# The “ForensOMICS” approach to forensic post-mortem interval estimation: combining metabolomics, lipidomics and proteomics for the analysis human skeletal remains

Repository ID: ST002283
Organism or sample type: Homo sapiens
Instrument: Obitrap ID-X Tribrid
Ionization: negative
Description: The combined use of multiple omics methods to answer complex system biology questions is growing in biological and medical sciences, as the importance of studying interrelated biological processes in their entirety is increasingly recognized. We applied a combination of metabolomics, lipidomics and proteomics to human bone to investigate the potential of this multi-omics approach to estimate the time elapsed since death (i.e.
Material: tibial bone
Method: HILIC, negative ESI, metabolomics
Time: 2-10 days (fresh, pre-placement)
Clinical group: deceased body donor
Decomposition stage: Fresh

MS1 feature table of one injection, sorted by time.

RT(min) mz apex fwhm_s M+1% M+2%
2.56 684.474 4.1e4 18 - -
2.56 851.585 4.1e4 18 - -
2.56 558.304 3.6e4 6 54 -
2.56 433.330 3.5e4 10 - -
2.56 406.305 3.1e4 17 - -
2.57 551.353 5.5e4 6 - -
2.57 677.460 4.4e4 6 46 -
2.57 559.471 1.1e5 5 32 -
2.57 547.340 4.8e4 5 32 -
2.57 439.340 4.1e4 7 - -
2.57 588.263 3.7e4 5 - -
2.57 381.335 3.2e4 6 - -
2.58 725.591 7.9e4 5 58 22
2.58 742.472 7.7e4 8 44 -
2.58 570.337 5.1e4 12 - -
2.58 644.326 4.2e4 7 50 -
2.58 622.331 3.9e4 5 - -
2.59 550.349 1.2e5 7 - -
2.59 464.282 7.6e4 5 36 -
2.59 578.379 4.9e4 6 37 -
2.59 368.279 4.4e4 5 - -
2.60 709.486 1.4e5 22 - -
2.60 504.269 8.8e4 5 29 -
2.60 355.283 8.7e4 5 28 -
2.60 715.453 5.7e4 6 56 -
2.60 839.458 5.6e4 5 53 -
2.60 662.323 5.4e4 6 44 -
2.60 805.620 4.7e4 13 - -
2.61 726.483 1.5e5 8 31 -
2.61 594.336 1.2e5 5 34 -
2.61 593.363 7.5e4 12 - -
2.61 580.359 5.8e4 7 38 -
2.61 640.243 3.4e4 5 - -
2.62 372.274 1.0e5 5 19 -
2.62 627.445 6.2e4 3 33 -
2.62 419.351 5.0e4 5 - -
2.62 572.255 4.4e4 5 - -
2.62 549.046 4.2e4 8 - -
2.62 571.109 4.1e4 5 47 53
2.62 684.337 4.0e4 21 - -
2.62 416.299 3.9e4 5 31 -
2.62 466.292 3.8e4 4 39 -
2.62 466.327 3.3e4 5 - -
2.62 735.502 3.1e4 19 - -
2.62 730.310 3.0e4 5 - -
2.63 353.181 5.9e4 5 33 20
2.64 600.384 1.1e5 6 34 -
2.64 386.289 5.8e4 5 - -
2.64 471.330 5.6e4 6 37 -
2.65 620.352 1.4e5 6 30 8
2.65 688.339 8.1e4 6 30 -
2.66 756.325 4.0e4 5 - -
2.66 530.283 3.3e4 8 - -
2.67 488.321 3.1e4 14 - -
2.68 438.297 8.7e4 5 23 -
2.69 657.456 5.9e4 5 52 -
2.69 625.429 4.3e4 6 38 -
2.69 651.444 3.9e4 10 - -
2.69 512.333 3.1e4 6 - -
2.70 352.263 1.6e5 5 30 -
2.70 412.121 6.7e4 9 24 -
2.70 772.373 5.9e4 12 - -
2.70 512.245 3.3e4 4 - -
2.70 663.023 3.0e4 11 - -
2.71 389.244 4.3e4 8 - -
2.72 399.273 3.8e4 7 - -
2.73 667.476 1.4e5 6 38 -
2.73 464.312 5.7e4 8 34 -
2.73 730.327 3.8e4 8 72 -
2.73 552.327 3.4e4 6 - -
2.75 773.375 3.3e4 13 - -
2.77 726.384 5.9e4 12 - -
2.77 797.575 4.5e4 8 66 -
2.77 697.408 3.2e4 36 46 -
2.78 403.321 1.2e5 5 28 -
2.78 766.303 6.1e4 6 46 -
2.78 585.349 6.0e4 6 - -
2.78 522.081 5.4e4 5 51 -
2.78 366.086 4.7e4 16 - -
2.78 762.292 4.5e4 8 - -
2.78 976.282 4.2e4 6 - -
2.78 789.307 3.8e4 4 - -
2.78 988.984 3.6e4 4 - -
2.78 653.335 3.5e4 6 - -
2.78 531.370 3.1e4 19 - -
2.78 644.378 3.0e4 11 - -
2.79 620.322 1.3e5 5 - -
2.79 558.330 1.3e5 6 - -
2.79 567.388 9.1e4 5 - -
2.79 663.536 8.0e4 3 47 -
2.79 698.317 6.8e4 6 38 -
2.79 402.284 6.7e4 6 - -
2.79 521.080 6.2e4 6 - -
2.79 694.305 6.0e4 7 - -
2.79 993.590 6.0e4 4 54 -
2.79 494.150 5.9e4 13 - -
2.79 572.210 5.1e4 5 - -
2.79 686.427 5.1e4 10 - -
2.79 846.263 5.0e4 6 - -
2.79 564.546 4.9e4 5 - -
2.79 777.622 4.4e4 4 - -
2.79 875.527 4.3e4 5 46 -
2.79 834.290 4.2e4 6 - -
2.79 625.259 4.2e4 12 - -
2.79 537.199 3.4e4 13 - -
2.79 628.318 3.3e4 4 - -
2.79 467.335 3.0e4 5 - -
2.79 1113.016 3.0e4 3 - -
2.79 473.304 3.0e4 12 - -
2.79 515.085 2.9e4 12 - -
2.80 511.471 1.3e5 4 - -
2.80 701.591 1.2e5 2 - -
2.80 475.341 1.0e5 4 - -
2.80 688.309 9.5e4 6 31 -
2.80 440.283 9.2e4 6 - -
2.80 763.572 8.6e4 10 65 -
2.80 710.489 7.8e4 23 - -
2.80 626.317 6.3e4 6 - -
2.80 599.377 5.9e4 6 - -
2.80 1159.707 5.0e4 3 56 -
2.80 606.321 4.9e4 10 - -
2.80 873.510 4.9e4 5 - -
2.80 409.330 4.8e4 5 - -
2.80 612.388 3.7e4 11 - -
2.80 392.255 3.7e4 6 - -
2.80 788.295 3.5e4 7 - -
2.80 477.341 3.1e4 10 - -
2.80 761.543 3.0e4 6 - -
2.80 834.579 3.0e4 7 - -
2.80 505.335 2.9e4 9 - -
2.81 569.335 1.6e5 10 - -
2.81 730.436 1.6e5 13 61 30
2.81 665.461 1.5e5 6 41 -
2.81 405.302 1.2e5 10 34 -
2.81 693.491 9.9e4 8 40 -
2.81 600.374 9.8e4 9 - -
2.81 908.295 9.7e4 6 36 -
2.81 710.290 8.8e4 6 54 -
2.81 827.584 8.5e4 8 55 -
2.81 564.263 8.3e4 5 - -
2.81 561.377 7.8e4 5 52 -
2.81 683.420 7.7e4 13 64 -
2.81 691.476 7.7e4 6 - -
2.81 469.127 7.1e4 10 36 -
2.81 482.331 6.8e4 8 - -
2.81 1111.001 6.0e4 3 - -
2.81 463.377 5.9e4 5 33 -
2.81 902.277 5.2e4 4 - -
2.81 807.558 4.0e4 9 - -
2.81 720.308 3.6e4 7 - -
2.81 513.377 3.4e4 19 - -
2.81 652.321 3.4e4 5 - -
2.81 553.409 3.1e4 4 - -
2.81 475.155 3.0e4 12 - -
2.81 495.313 2.9e4 7 - -
2.81 440.336 2.9e4 3 - -
2.81 571.343 2.9e4 14 - -
2.82 840.307 1.6e5 6 37 -
2.82 379.278 1.5e5 11 - -
2.82 511.173 1.5e5 12 36 -
2.82 707.470 1.1e5 9 54 -
2.82 659.471 1.1e5 7 46 -
2.82 772.483 9.1e4 12 70 -
2.82 805.620 8.5e4 9 65 34
2.82 536.197 7.9e4 13 - -
2.82 688.389 7.4e4 12 - -
2.82 422.111 7.2e4 8 - -
2.82 1003.668 6.9e4 5 60 -
2.82 450.296 6.5e4 6 - -
2.82 353.162 6.3e4 6 - -
2.82 823.590 6.2e4 7 79 -
2.82 642.376 5.9e4 17 50 -
2.82 697.446 5.9e4 9 - -
2.82 821.574 5.5e4 9 58 -
2.82 439.352 5.5e4 13 - -
2.82 549.046 5.5e4 5 - -
2.82 565.266 5.3e4 4 - -
2.82 584.390 5.1e4 5 - -
2.82 847.590 5.0e4 12 - -
2.82 591.460 4.8e4 9 - -
2.82 845.574 4.1e4 6 - -
2.82 613.392 4.1e4 7 61 -
2.82 367.085 4.1e4 8 - -
2.82 687.427 4.1e4 9 - -
2.82 621.325 3.8e4 7 - -
2.82 409.289 3.7e4 9 - -
2.82 681.453 3.7e4 10 - -
2.82 447.134 3.6e4 9 - -
2.82 551.043 3.6e4 7 - -
2.82 391.250 3.6e4 9 - -
2.82 705.455 3.5e4 12 - -
2.82 695.506 3.5e4 13 - -
2.82 721.485 3.3e4 10 - -
2.82 795.559 3.3e4 8 - -
2.82 557.367 2.9e4 6 - -
2.83 853.600 9.0e4 8 52 -
2.83 601.393 7.4e4 7 39 -
2.83 778.277 6.2e4 5 41 -
2.83 406.268 4.8e4 8 - -
2.83 540.364 4.6e4 6 - -
